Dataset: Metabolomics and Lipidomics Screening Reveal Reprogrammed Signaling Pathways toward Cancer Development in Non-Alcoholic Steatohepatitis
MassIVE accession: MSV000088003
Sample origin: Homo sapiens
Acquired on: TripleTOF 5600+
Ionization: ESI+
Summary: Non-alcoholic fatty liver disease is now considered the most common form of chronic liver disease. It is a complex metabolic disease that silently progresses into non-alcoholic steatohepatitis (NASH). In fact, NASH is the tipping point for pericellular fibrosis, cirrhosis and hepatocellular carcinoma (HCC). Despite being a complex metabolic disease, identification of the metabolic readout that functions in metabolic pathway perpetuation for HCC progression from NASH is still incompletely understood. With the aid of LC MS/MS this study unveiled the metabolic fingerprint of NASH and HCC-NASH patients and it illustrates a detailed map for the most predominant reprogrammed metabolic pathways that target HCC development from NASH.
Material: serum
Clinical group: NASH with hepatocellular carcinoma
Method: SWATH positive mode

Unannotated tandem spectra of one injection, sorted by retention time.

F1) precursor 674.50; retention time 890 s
-----
[409.165,45]
[429.094,36]
[651.231,35]
[651.349,100]
[653.337,80]
[657.250,56]
[657.335,41]
[658.295,65]
[659.327,69]
[660.332,44]
[661.349,53]
[663.385,52]
[671.228,47]
[671.307,36]
-----

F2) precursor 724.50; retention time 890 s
-----
[409.174,32]
[425.131,38]
[527.292,36]
[684.148,32]
[701.196,89]
[703.328,100]
[704.335,51]
[705.324,42]
[706.375,32]
[708.403,65]
[709.402,45]
[710.446,45]
[717.343,93]
[718.344,39]
-----

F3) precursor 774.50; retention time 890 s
-----
[120.081,38]
[409.164,100]
[737.462,38]
[752.465,37]
[756.458,47]
[757.371,35]
[758.236,78]
[758.353,34]
[758.566,37]
[759.554,38]
[760.065,36]
[761.259,40]
[761.372,49]
[763.049,40]
-----

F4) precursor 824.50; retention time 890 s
-----
[120.080,31]
[136.074,24]
[416.213,24]
[416.312,28]
[425.137,100]
[426.136,37]
[454.276,15]
[556.271,13]
[800.474,14]
[803.432,14]
[817.999,15]
[818.418,16]
[821.415,17]
[822.070,16]
-----

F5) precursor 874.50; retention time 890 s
-----
[86.097,30]
[120.081,64]
[136.076,39]
[416.221,47]
[416.315,100]
[417.322,30]
[852.748,26]
[853.403,38]
[857.510,32]
[859.421,26]
[862.444,27]
[867.643,96]
[868.531,32]
[868.655,56]
-----

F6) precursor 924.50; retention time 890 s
-----
[120.079,61]
[136.074,47]
[416.213,78]
[416.316,100]
[417.319,33]
[702.335,58]
[867.643,57]
[902.271,33]
[911.134,34]
[911.903,27]
[912.498,26]
[920.475,28]
[921.519,38]
[922.267,40]
-----

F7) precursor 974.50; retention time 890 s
-----
[120.079,52]
[136.075,43]
[248.123,35]
[288.157,39]
[398.200,31]
[416.213,100]
[416.314,34]
[417.214,29]
[684.328,29]
[702.333,54]
[703.343,42]
[968.387,44]
[971.146,32]
[972.392,31]
-----

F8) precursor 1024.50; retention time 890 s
-----
[120.080,39]
[136.074,28]
[248.125,31]
[288.153,35]
[416.215,100]
[416.313,43]
[417.322,23]
[702.340,67]
[867.650,32]
[1019.180,26]
[1020.342,28]
[1020.630,27]
[1021.498,24]
[1022.936,24]
-----

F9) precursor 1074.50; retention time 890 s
-----
[120.079,22]
[248.125,27]
[288.158,30]
[398.201,19]
[416.212,100]
[416.315,24]
[417.221,17]
[454.274,27]
[684.338,18]
[702.343,43]
[944.475,17]
[1053.041,23]
[1054.233,17]
[1060.593,22]
-----

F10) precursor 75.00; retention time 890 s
-----
[52.020,8]
[53.001,10]
[54.002,4]
[59.050,100]
[60.049,16]
[60.082,7]
[61.028,4]
[61.040,16]
[67.047,4]
[69.045,10]
-----

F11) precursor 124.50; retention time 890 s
-----
[58.064,71]
[59.048,35]
[59.071,17]
[65.038,44]
[72.080,17]
[73.062,14]
[77.037,29]
[79.054,17]
[91.053,22]
[109.080,14]
[118.085,100]
[119.090,21]
[121.030,38]
[122.095,29]
-----

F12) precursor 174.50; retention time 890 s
-----
[65.037,6]
[93.034,5]
[102.089,6]
[121.028,16]
[123.077,7]
[133.064,6]
[135.044,14]
[143.078,8]
[149.024,100]
[150.028,10]
[158.155,24]
[163.040,15]
[165.066,7]
[170.099,7]
-----

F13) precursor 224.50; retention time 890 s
-----
[121.029,12]
[135.044,7]
[139.040,7]
[149.024,100]
[150.028,9]
[153.056,7]
[159.068,7]
[161.104,9]
[163.038,9]
[177.055,16]
[189.101,6]
[203.116,9]
[205.157,21]
[209.120,36]
-----

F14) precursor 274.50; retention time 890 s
-----
[121.030,4]
[135.043,5]
[139.039,7]
[149.024,76]
[150.026,10]
[153.055,12]
[201.047,3]
[205.086,6]
[209.117,100]
[210.120,21]
[251.129,22]
[252.132,4]
[254.247,9]
[256.300,12]
-----

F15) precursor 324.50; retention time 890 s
-----
[85.029,100]
[133.101,16]
[165.164,23]
[209.122,16]
[277.221,32]
[279.234,39]
[285.210,83]
[293.206,24]
[295.228,19]
[311.204,22]
[312.324,19]
[314.346,62]
[315.347,16]
[320.296,24]
-----

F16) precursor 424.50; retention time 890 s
-----
[76.039,11]
[105.069,9]
[121.064,6]
[213.162,7]
[323.275,35]
[324.278,9]
[341.284,27]
[342.286,8]
[387.182,13]
[409.164,29]
[414.299,10]
[416.317,100]
[417.323,40]
[418.323,8]
-----

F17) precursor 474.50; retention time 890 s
-----
[281.243,22]
[341.019,36]
[414.301,23]
[415.309,19]
[416.315,76]
[417.318,25]
[429.087,22]
[445.120,36]
[454.271,100]
[455.276,50]
[457.258,20]
[466.303,43]
[469.255,41]
[472.292,31]
-----

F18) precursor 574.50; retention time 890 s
-----
[174.885,16]
[180.101,100]
[181.103,14]
[303.169,79]
[304.170,18]
[305.184,41]
[446.171,12]
[454.267,11]
[470.267,11]
[528.173,12]
[551.287,10]
[557.303,12]
[563.312,11]
[571.311,12]
-----

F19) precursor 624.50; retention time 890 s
-----
[299.137,51]
[329.123,58]
[331.140,82]
[341.123,57]
[343.139,85]
[355.070,61]
[602.156,90]
[610.181,87]
[611.184,53]
[612.178,68]
[613.284,69]
[615.313,67]
[617.329,61]
[619.339,100]
-----

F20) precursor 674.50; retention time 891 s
-----
[429.091,54]
[651.334,76]
[652.352,64]
[657.321,66]
[658.303,100]
[659.292,52]
[660.319,77]
[661.315,73]
[662.385,76]
[663.205,50]
[663.335,50]
[664.308,62]
[665.316,53]
[665.366,62]
-----

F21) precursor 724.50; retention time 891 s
-----
[303.305,26]
[668.087,30]
[701.204,60]
[701.384,31]
[703.328,100]
[704.344,42]
[705.347,30]
[708.413,43]
[710.343,26]
[714.346,28]
[717.212,32]
[717.342,76]
[718.349,47]
[720.316,47]
-----

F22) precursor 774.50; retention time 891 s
-----
[120.080,54]
[409.161,100]
[425.144,56]
[755.330,43]
[756.464,63]
[758.230,70]
[758.317,47]
[758.560,43]
[759.254,94]
[759.378,70]
[760.404,50]
[761.372,41]
[763.363,62]
[764.401,41]
-----

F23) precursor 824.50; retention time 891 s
-----
[120.078,13]
[416.215,14]
[416.317,12]
[425.134,100]
[426.140,32]
[427.131,12]
[803.283,10]
[808.427,10]
[812.531,9]
[816.427,14]
[818.505,11]
[819.438,11]
[819.489,11]
[820.523,14]
-----

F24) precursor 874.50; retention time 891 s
-----
[86.095,21]
[120.079,50]
[136.074,37]
[416.212,49]
[416.311,100]
[417.315,29]
[702.338,26]
[856.543,32]
[857.433,20]
[860.598,24]
[861.463,21]
[867.379,26]
[867.643,34]
[868.661,43]
-----

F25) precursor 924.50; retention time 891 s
-----
[86.095,28]
[120.079,74]
[136.074,60]
[147.075,32]
[248.125,33]
[288.154,31]
[416.214,94]
[416.315,100]
[556.272,29]
[702.336,48]
[815.430,41]
[867.640,41]
[911.957,32]
[918.474,30]
-----

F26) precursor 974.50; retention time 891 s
-----
[120.081,49]
[136.076,31]
[147.076,26]
[248.124,31]
[288.159,36]
[398.201,32]
[416.216,100]
[416.310,40]
[417.215,28]
[702.341,48]
[961.356,33]
[968.420,29]
[970.596,34]
[971.030,32]
-----

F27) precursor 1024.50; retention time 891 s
-----
[120.080,31]
[136.076,25]
[147.075,28]
[248.125,39]
[288.156,28]
[398.206,22]
[416.215,100]
[416.314,29]
[417.215,27]
[454.274,22]
[702.332,52]
[867.649,26]
[1001.779,21]
[1022.088,21]
-----

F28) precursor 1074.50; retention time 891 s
-----
[120.080,23]
[248.125,27]
[288.153,32]
[416.210,100]
[416.312,25]
[417.215,28]
[454.271,41]
[556.270,20]
[702.337,61]
[703.337,21]
[1056.809,21]
[1062.899,20]
[1063.465,19]
[1064.225,18]
-----

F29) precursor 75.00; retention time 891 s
-----
[53.001,18]
[53.038,4]
[55.049,6]
[58.067,4]
[59.050,100]
[60.085,9]
[61.038,13]
[69.045,22]
[70.066,17]
-----

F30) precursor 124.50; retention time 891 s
-----
[58.066,85]
[59.049,53]
[59.072,23]
[65.040,48]
[72.081,18]
[73.065,23]
[77.039,24]
[84.959,22]
[91.055,19]
[108.076,22]
[114.091,21]
[116.069,16]
[118.086,100]
[121.031,33]
-----

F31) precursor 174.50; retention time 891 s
-----
[65.039,6]
[121.030,19]
[135.046,8]
[148.076,10]
[149.024,100]
[150.025,12]
[158.156,16]
[160.072,6]
[162.112,7]
[163.039,11]
[164.087,7]
[170.095,6]
[171.151,5]
[172.104,5]
-----

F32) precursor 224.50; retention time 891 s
-----
[95.086,5]
[121.030,7]
[149.024,100]
[150.026,10]
[159.073,6]
[161.104,8]
[163.041,5]
[165.055,5]
[177.055,21]
[203.122,10]
[205.161,12]
[209.118,24]
[213.160,5]
[220.184,5]
-----

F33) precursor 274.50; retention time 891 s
-----
[57.069,3]
[121.028,4]
[139.039,5]
[149.023,100]
[150.027,15]
[153.054,7]
[201.044,4]
[205.084,4]
[209.117,67]
[210.121,11]
[251.127,15]
[252.135,4]
[254.247,9]
[256.298,9]
-----

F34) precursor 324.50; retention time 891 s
-----
[85.029,100]
[95.084,14]
[157.097,20]
[165.165,15]
[183.173,18]
[277.219,36]
[279.232,27]
[285.210,60]
[286.217,13]
[295.232,22]
[312.327,26]
[314.342,50]
[320.299,23]
[321.297,17]
-----

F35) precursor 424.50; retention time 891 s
-----
[76.038,9]
[105.068,10]
[121.064,6]
[323.271,26]
[324.277,10]
[341.281,23]
[342.285,7]
[387.177,15]
[409.160,21]
[410.163,6]
[414.295,9]
[416.313,100]
[417.317,44]
[418.318,9]
-----

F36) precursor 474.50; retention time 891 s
-----
[341.015,30]
[414.299,25]
[416.315,89]
[417.321,20]
[429.091,22]
[445.121,32]
[453.197,19]
[454.275,100]
[455.272,55]
[456.284,18]
[466.303,28]
[467.258,31]
[469.268,26]
[472.297,26]
-----

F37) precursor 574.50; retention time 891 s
-----
[174.886,16]
[180.101,100]
[181.103,11]
[303.169,79]
[304.173,16]
[305.184,44]
[446.171,12]
[454.271,21]
[468.252,11]
[528.172,10]
[546.189,13]
[551.267,11]
[557.312,14]
[571.299,16]
-----

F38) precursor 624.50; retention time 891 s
-----
[331.141,57]
[341.125,41]
[343.137,51]
[355.074,34]
[601.290,37]
[602.153,100]
[603.153,40]
[610.183,62]
[611.183,47]
[612.183,42]
[613.299,48]
[615.306,55]
[617.327,49]
[619.341,90]
-----

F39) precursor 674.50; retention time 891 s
-----
[651.242,62]
[651.349,76]
[653.339,64]
[655.243,44]
[657.326,100]
[658.296,72]
[661.265,45]
[662.330,56]
[663.250,46]
[663.370,67]
[664.305,48]
[665.329,70]
[669.248,51]
[671.329,41]
-----

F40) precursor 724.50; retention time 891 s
-----
[701.194,67]
[701.354,34]
[702.086,43]
[703.341,94]
[704.331,51]
[705.329,55]
[706.349,46]
[708.415,70]
[713.353,33]
[715.346,60]
[717.340,100]
[718.349,41]
[720.328,49]
[721.357,37]
-----

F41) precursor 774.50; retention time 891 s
-----
[184.075,41]
[409.162,100]
[410.166,45]
[425.140,58]
[750.473,40]
[751.415,40]
[755.356,56]
[756.474,73]
[758.240,40]
[758.553,55]
[759.235,58]
[761.374,40]
[767.161,55]
[770.350,57]
-----

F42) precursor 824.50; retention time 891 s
-----
[120.080,19]
[416.315,17]
[425.134,100]
[426.137,25]
[803.293,11]
[803.385,15]
[803.514,14]
[804.426,11]
[805.406,14]
[807.401,18]
[808.406,17]
[816.411,15]
[816.934,17]
[820.504,24]
-----

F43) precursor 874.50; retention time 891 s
-----
[120.080,62]
[136.075,44]
[270.145,24]
[416.214,75]
[416.317,100]
[417.318,37]
[821.462,33]
[854.408,29]
[857.041,25]
[861.571,34]
[863.501,25]
[867.645,68]
[868.460,26]
[868.631,26]
-----

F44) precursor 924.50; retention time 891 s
-----
[86.097,34]
[120.081,79]
[136.077,57]
[248.125,44]
[288.154,37]
[398.200,33]
[416.211,100]
[416.314,92]
[417.315,32]
[645.313,29]
[702.339,57]
[867.636,54]
[868.649,30]
[913.467,30]
-----

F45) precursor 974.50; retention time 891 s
-----
[120.081,52]
[136.076,35]
[248.123,30]
[288.157,38]
[398.200,30]
[416.216,100]
[416.319,51]
[556.276,31]
[702.341,63]
[703.349,26]
[944.475,25]
[964.541,24]
[965.549,24]
[970.581,26]
-----

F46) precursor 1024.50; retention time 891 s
-----
[120.080,33]
[136.074,24]
[147.076,26]
[248.125,36]
[288.156,37]
[398.203,19]
[416.214,100]
[416.316,39]
[417.221,20]
[454.273,20]
[556.276,25]
[684.333,25]
[702.337,55]
[1017.081,20]
-----

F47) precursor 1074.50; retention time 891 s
-----
[120.078,23]
[248.123,23]
[288.151,35]
[398.199,26]
[416.213,100]
[416.314,28]
[417.212,25]
[454.270,31]
[702.343,46]
[1052.455,20]
[1058.187,24]
[1059.119,29]
[1062.058,20]
[1066.044,22]
-----

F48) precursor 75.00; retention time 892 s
-----
[51.022,4]
[53.001,13]
[53.036,8]
[58.023,7]
[59.049,100]
[60.054,7]
[60.079,7]
[61.025,3]
[61.039,13]
[68.049,3]
[69.043,17]
-----

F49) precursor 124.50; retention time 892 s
-----
[58.064,52]
[59.049,39]
[59.069,13]
[65.037,30]
[67.050,13]
[73.064,19]
[77.038,14]
[79.052,22]
[93.057,23]
[114.089,16]
[116.061,11]
[118.084,100]
[119.089,11]
[121.027,29]
-----

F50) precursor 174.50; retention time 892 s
-----
[65.040,9]
[77.040,8]
[84.960,5]
[121.029,14]
[135.047,8]
[136.081,5]
[149.025,100]
[150.027,14]
[151.112,5]
[158.155,21]
[162.119,5]
[163.038,17]
[170.099,7]
[171.092,7]
-----

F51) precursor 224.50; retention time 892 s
-----
[121.029,7]
[149.025,100]
[150.026,12]
[159.065,5]
[161.108,7]
[163.041,8]
[165.060,6]
[175.151,6]
[177.056,22]
[195.105,5]
[203.121,12]
[205.161,15]
[206.162,5]
[209.118,28]
-----

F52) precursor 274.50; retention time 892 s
-----
[121.029,6]
[135.045,6]
[139.039,7]
[149.024,100]
[150.027,10]
[153.056,10]
[195.100,6]
[205.086,7]
[209.119,89]
[210.122,11]
[251.131,18]
[252.136,4]
[254.253,7]
[256.302,9]
-----

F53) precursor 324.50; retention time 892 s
-----
[85.027,100]
[95.084,23]
[183.173,18]
[199.158,18]
[209.113,17]
[275.200,17]
[277.214,25]
[285.204,66]
[293.209,22]
[295.220,21]
[311.208,20]
[312.321,24]
[314.342,46]
[320.294,24]
-----

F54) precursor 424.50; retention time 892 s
-----
[76.039,10]
[105.071,7]
[213.164,6]
[323.275,35]
[324.276,11]
[341.285,28]
[342.286,8]
[387.178,13]
[409.164,28]
[410.166,8]
[414.298,9]
[416.316,100]
[417.320,43]
[418.322,10]
-----

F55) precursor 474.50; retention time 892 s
-----
[281.249,20]
[299.259,17]
[341.017,28]
[414.298,23]
[416.314,65]
[417.316,19]
[429.092,24]
[445.116,23]
[454.272,100]
[455.270,46]
[457.261,19]
[464.278,23]
[466.294,37]
[469.246,34]
-----

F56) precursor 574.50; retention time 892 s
-----
[174.883,18]
[180.100,100]
[181.104,13]
[303.168,69]
[304.169,20]
[305.183,49]
[306.187,13]
[446.158,15]
[454.266,16]
[468.246,16]
[528.171,14]
[551.275,16]
[557.297,13]
[563.348,15]
-----

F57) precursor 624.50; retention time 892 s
-----
[313.156,65]
[331.141,69]
[341.127,45]
[343.142,60]
[355.069,59]
[601.299,43]
[602.159,74]
[610.182,100]
[611.189,54]
[612.185,68]
[613.298,61]
[615.311,56]
[617.327,61]
[619.344,61]
-----

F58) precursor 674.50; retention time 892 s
-----
[409.166,59]
[425.136,44]
[651.250,56]
[651.350,75]
[655.248,63]
[655.352,39]
[657.333,74]
[658.311,78]
[659.293,100]
[660.357,59]
[665.328,39]
[669.224,43]
[671.199,39]
[671.319,77]
-----

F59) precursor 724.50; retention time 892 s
-----
[425.139,64]
[699.215,39]
[701.189,55]
[701.380,58]
[703.318,73]
[705.358,53]
[708.408,48]
[709.434,46]
[715.332,52]
[717.344,100]
[718.220,40]
[720.317,43]
[720.392,40]
[721.340,43]
-----

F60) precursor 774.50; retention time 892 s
-----
[409.160,91]
[416.313,41]
[425.132,65]
[628.151,46]
[751.434,47]
[755.345,100]
[756.458,96]
[757.337,67]
[758.237,92]
[758.561,64]
[760.035,47]
[760.234,42]
[762.050,48]
[772.556,70]
-----

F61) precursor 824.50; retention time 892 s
-----
[120.079,23]
[136.073,12]
[416.210,14]
[425.135,100]
[426.138,30]
[427.132,14]
[803.392,17]
[804.529,12]
[806.410,12]
[816.463,12]
[816.567,12]
[817.428,12]
[818.501,12]
[820.537,13]
-----

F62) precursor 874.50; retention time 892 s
-----
[120.080,51]
[136.075,31]
[248.123,25]
[416.219,44]
[416.314,83]
[417.321,26]
[425.141,24]
[702.345,26]
[815.422,23]
[854.366,34]
[858.370,23]
[860.591,38]
[867.647,100]
[868.649,51]
-----

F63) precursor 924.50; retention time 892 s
-----
[120.079,58]
[136.075,39]
[147.075,25]
[248.122,38]
[288.154,30]
[398.199,30]
[416.211,100]
[416.317,83]
[417.213,27]
[556.279,23]
[645.319,25]
[702.334,53]
[867.642,40]
[917.325,25]
-----

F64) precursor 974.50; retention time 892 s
-----
[120.081,47]
[136.076,35]
[147.076,28]
[248.123,30]
[288.154,38]
[416.213,100]
[416.313,38]
[556.276,25]
[574.281,25]
[702.348,34]
[966.510,27]
[967.590,26]
[970.608,30]
[972.542,30]
-----

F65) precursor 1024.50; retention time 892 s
-----
[120.078,37]
[136.075,23]
[248.124,27]
[288.155,22]
[398.198,26]
[416.214,100]
[416.311,44]
[417.218,21]
[556.270,24]
[684.338,21]
[702.336,38]
[867.661,24]
[1005.240,21]
[1022.977,23]
-----

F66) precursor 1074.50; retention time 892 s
-----
[120.081,21]
[248.121,32]
[288.152,38]
[398.196,24]
[416.213,100]
[416.316,24]
[417.214,30]
[454.267,36]
[702.340,54]
[703.346,25]
[1044.561,30]
[1062.744,20]
[1065.523,27]
[1066.534,20]
-----

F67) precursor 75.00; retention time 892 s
-----
[51.023,5]
[53.000,11]
[58.063,3]
[59.048,100]
[60.075,4]
[61.035,21]
[69.043,10]
[70.064,6]
[72.042,5]
-----

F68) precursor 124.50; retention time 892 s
-----
[58.066,59]
[59.050,30]
[59.073,21]
[65.039,41]
[69.074,13]
[72.081,16]
[73.065,23]
[77.041,13]
[91.055,15]
[93.059,13]
[118.087,100]
[119.090,12]
[121.028,34]
[122.096,27]
-----

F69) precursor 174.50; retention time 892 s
-----
[65.039,5]
[73.064,5]
[93.034,5]
[121.029,20]
[122.096,5]
[135.044,10]
[147.100,7]
[149.024,100]
[150.027,14]
[152.064,5]
[158.156,16]
[161.095,8]
[163.041,11]
[171.146,6]
-----

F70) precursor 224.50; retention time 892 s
-----
[121.027,7]
[149.023,100]
[150.026,10]
[159.068,6]
[161.105,6]
[163.041,5]
[165.057,6]
[177.054,16]
[195.106,5]
[203.119,9]
[205.158,15]
[207.165,5]
[209.118,18]
[220.185,6]
-----

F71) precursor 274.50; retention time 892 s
-----
[121.029,5]
[135.045,6]
[139.038,7]
[149.023,100]
[150.026,8]
[153.055,10]
[195.101,12]
[205.086,5]
[209.117,76]
[210.121,9]
[251.127,12]
[254.248,6]
[256.299,11]
[263.080,5]
-----

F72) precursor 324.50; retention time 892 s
-----
[85.027,100]
[119.048,21]
[133.100,21]
[183.174,31]
[275.201,23]
[277.218,28]
[285.207,60]
[286.210,24]
[293.209,24]
[311.213,30]
[312.326,31]
[314.341,69]
[315.344,21]
[320.294,38]
-----

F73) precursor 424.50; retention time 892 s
-----
[76.040,9]
[105.071,9]
[213.165,8]
[323.275,33]
[324.281,9]
[341.286,25]
[342.289,6]
[387.182,11]
[409.166,25]
[410.168,7]
[414.302,7]
[416.318,100]
[417.323,42]
[418.325,9]
-----

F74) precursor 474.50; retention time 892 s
-----
[341.019,34]
[416.318,70]
[417.324,20]
[429.089,24]
[445.121,39]
[446.123,22]
[454.274,100]
[455.280,61]
[456.283,23]
[466.254,22]
[467.252,21]
[469.266,28]
[470.273,17]
[471.275,20]
-----

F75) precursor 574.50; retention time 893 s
-----
[174.887,22]
[180.101,100]
[303.170,88]
[304.174,25]
[305.186,42]
[446.173,17]
[454.275,26]
[546.188,16]
[551.251,22]
[557.325,20]
[559.324,29]
[561.313,15]
[569.179,15]
[569.308,18]
-----

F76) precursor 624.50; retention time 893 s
-----
[299.140,35]
[313.155,44]
[331.142,37]
[341.130,32]
[343.145,31]
[355.071,91]
[602.152,70]
[603.166,33]
[610.186,100]
[611.185,51]
[612.182,63]
[613.298,63]
[615.325,34]
[619.353,58]
-----

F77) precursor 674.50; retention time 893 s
-----
[409.161,70]
[425.140,62]
[467.338,60]
[651.257,100]
[653.291,64]
[653.377,65]
[655.247,62]
[657.310,81]
[658.348,67]
[659.320,64]
[662.392,78]
[663.364,85]
[665.289,65]
[669.272,71]
-----

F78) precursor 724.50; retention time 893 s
-----
[425.132,76]
[701.191,40]
[701.348,82]
[702.200,40]
[702.352,55]
[703.340,66]
[705.320,39]
[708.419,59]
[710.443,40]
[715.330,65]
[716.347,73]
[717.350,100]
[718.239,36]
[720.303,52]
-----

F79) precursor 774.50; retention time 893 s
-----
[184.071,31]
[409.160,74]
[416.314,40]
[425.137,80]
[752.346,32]
[756.460,84]
[757.482,35]
[758.232,100]
[758.562,67]
[759.210,38]
[759.588,35]
[760.033,48]
[760.235,43]
[772.513,58]
-----

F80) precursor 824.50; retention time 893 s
-----
[120.080,26]
[136.077,14]
[416.215,11]
[416.313,18]
[425.136,100]
[426.141,25]
[427.133,12]
[809.390,13]
[817.377,10]
[818.447,24]
[819.454,11]
[820.546,11]
[821.431,11]
[822.447,10]
-----

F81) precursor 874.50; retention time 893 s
-----
[120.082,54]
[416.218,47]
[416.317,100]
[417.323,58]
[851.472,49]
[853.410,40]
[854.531,38]
[857.544,44]
[861.610,44]
[867.645,61]
[868.501,44]
[868.677,90]
[869.708,36]
[872.654,87]
-----

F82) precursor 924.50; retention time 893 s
-----
[120.081,67]
[136.077,50]
[248.124,40]
[416.217,100]
[416.317,91]
[556.277,33]
[702.344,52]
[867.642,43]
[868.643,31]
[900.611,32]
[906.236,31]
[910.652,31]
[912.240,33]
[921.520,36]
-----

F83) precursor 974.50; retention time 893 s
-----
[120.080,51]
[136.074,38]
[248.121,29]
[288.162,25]
[398.197,27]
[416.212,100]
[416.316,41]
[556.276,25]
[702.345,54]
[703.331,27]
[961.826,23]
[968.560,27]
[971.317,23]
[972.858,24]
-----

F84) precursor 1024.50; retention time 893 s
-----
[120.080,31]
[136.075,22]
[147.076,22]
[248.124,33]
[288.155,34]
[398.197,25]
[416.214,100]
[416.313,32]
[454.272,21]
[702.339,51]
[1002.274,21]
[1006.249,21]
[1009.581,21]
[1018.291,22]
-----

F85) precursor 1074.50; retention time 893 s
-----
[136.076,24]
[147.077,22]
[248.128,26]
[288.157,34]
[416.216,100]
[416.313,27]
[417.213,28]
[454.277,39]
[702.344,51]
[815.435,22]
[1053.578,21]
[1065.522,26]
[1065.736,21]
[1070.801,21]
-----

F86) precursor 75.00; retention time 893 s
-----
[51.024,3]
[53.002,17]
[53.037,7]
[58.065,5]
[58.867,3]
[59.048,100]
[60.044,7]
[61.025,6]
[61.033,6]
[65.039,4]
[67.053,3]
[69.044,19]
[72.043,4]
[73.063,5]
-----

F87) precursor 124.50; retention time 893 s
-----
[55.054,11]
[58.066,53]
[59.049,31]
[59.072,21]
[65.039,35]
[73.066,12]
[91.055,12]
[103.054,15]
[114.091,13]
[115.059,16]
[118.087,100]
[119.088,12]
[121.030,24]
[122.097,11]
-----

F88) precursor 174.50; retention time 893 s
-----
[65.037,13]
[77.038,5]
[105.072,5]
[115.053,6]
[121.027,24]
[128.058,6]
[131.086,7]
[133.065,7]
[135.046,12]
[149.023,100]
[150.029,19]
[158.096,9]
[158.154,17]
[163.041,11]
-----

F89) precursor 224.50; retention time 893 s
-----
[95.084,7]
[121.026,10]
[149.022,100]
[150.024,10]
[159.066,6]
[161.099,9]
[175.147,6]
[177.052,25]
[195.101,14]
[203.119,8]
[205.155,23]
[206.161,6]
[209.115,25]
[220.179,7]
-----

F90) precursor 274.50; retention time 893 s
-----
[121.027,5]
[139.040,7]
[149.023,100]
[150.026,13]
[153.055,12]
[195.100,17]
[205.084,8]
[209.117,80]
[210.119,14]
[251.126,16]
[252.137,6]
[254.249,7]
[256.299,8]
[263.081,5]
-----

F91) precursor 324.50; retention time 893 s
-----
[85.029,100]
[133.102,23]
[171.132,22]
[183.174,30]
[277.216,37]
[283.194,24]
[285.208,83]
[293.214,24]
[311.203,51]
[312.328,45]
[314.343,91]
[315.346,23]
[318.289,27]
[320.297,49]
-----
